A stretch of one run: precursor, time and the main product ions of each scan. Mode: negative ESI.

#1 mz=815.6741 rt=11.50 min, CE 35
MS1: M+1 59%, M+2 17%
(128.1178, 72), (135.0059, 77), (241.2159, 999), (288.7028, 97), (384.4049, 104), (419.5146, 100), (431.6655, 96), (431.7820, 118), (483.1346, 129), (815.6745, 178)

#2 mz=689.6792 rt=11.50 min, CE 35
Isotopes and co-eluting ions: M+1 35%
(199.1693, 105), (227.2006, 120), (255.2314, 324), (463.2872, 90), (551.7488, 90), (553.3377, 182), (557.7733, 90), (636.3625, 85), (643.3849, 124), (689.6792, 999)

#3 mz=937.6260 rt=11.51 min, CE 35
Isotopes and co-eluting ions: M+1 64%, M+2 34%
(113.0971, 54), (200.8002, 89), (253.0299, 94), (254.9437, 91), (466.0293, 105), (568.2029, 91), (637.9927, 98), (760.5338, 133), (892.6223, 999)

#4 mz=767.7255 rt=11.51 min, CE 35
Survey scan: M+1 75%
(95.0042, 62), (99.1301, 58), (105.0804, 63), (131.1679, 104), (197.8229, 121), (229.2009, 117), (270.7814, 118), (341.1716, 122), (638.1461, 157), (767.7267, 999)

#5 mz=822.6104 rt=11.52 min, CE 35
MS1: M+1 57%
(96.0074, 543), (109.0850, 615), (123.9348, 641), (152.0232, 641), (152.8513, 856), (183.1360, 725), (199.9991, 804), (216.1788, 879), (221.8499, 855), (757.9861, 999)

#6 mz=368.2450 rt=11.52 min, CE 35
(79.9488, 218), (82.9105, 270), (95.8966, 270), (134.9975, 224), (192.7738, 215), (209.7919, 251), (224.0759, 721), (296.0970, 454), (324.0917, 999)

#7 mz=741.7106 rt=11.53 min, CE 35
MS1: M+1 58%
(159.8824, 73), (186.1414, 73), (225.1849, 195), (253.2159, 140), (281.2470, 140), (333.2389, 86), (381.2022, 123), (466.7940, 100), (618.9733, 85), (741.7103, 999)

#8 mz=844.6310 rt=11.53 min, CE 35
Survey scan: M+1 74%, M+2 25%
(212.0752, 428), (219.8591, 425), (246.0741, 551), (451.4534, 545), (517.8566, 476), (616.0213, 523), (627.5182, 999), (642.7490, 617), (797.4891, 511), (835.3144, 561)

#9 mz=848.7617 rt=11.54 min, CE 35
(100.9522, 157), (111.9674, 168), (116.0441, 153), (202.8769, 320), (336.1389, 270), (628.5205, 694), (670.5683, 783), (681.3281, 272), (802.6646, 999), (805.6265, 372)

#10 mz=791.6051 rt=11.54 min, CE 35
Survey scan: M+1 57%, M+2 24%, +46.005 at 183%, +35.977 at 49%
(294.9223, 72), (396.7287, 67), (432.8176, 64), (457.9479, 73), (470.6906, 71), (627.5176, 247), (655.5499, 999), (699.5583, 120), (745.3998, 86), (745.5998, 655)

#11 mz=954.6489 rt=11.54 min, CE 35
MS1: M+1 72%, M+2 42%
(687.4868, 71), (759.5274, 63), (777.5418, 364), (802.5724, 84), (819.5821, 235), (891.6255, 84), (909.6461, 999)

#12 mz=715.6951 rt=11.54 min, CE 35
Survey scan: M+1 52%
(268.0222, 162), (294.1924, 163), (311.6671, 150), (344.1183, 171), (348.7923, 184), (357.8297, 158), (404.3097, 185), (644.3585, 174), (715.7007, 999)

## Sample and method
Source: Homo sapiens
Acquired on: Obitrap ID-X Tribrid
Material: tibial bone
Method: HILIC, negative ESI, metabolomics
Decomposition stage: Skeletonised
Clinical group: deceased body donor
Time: 872 days post-mortem
Project: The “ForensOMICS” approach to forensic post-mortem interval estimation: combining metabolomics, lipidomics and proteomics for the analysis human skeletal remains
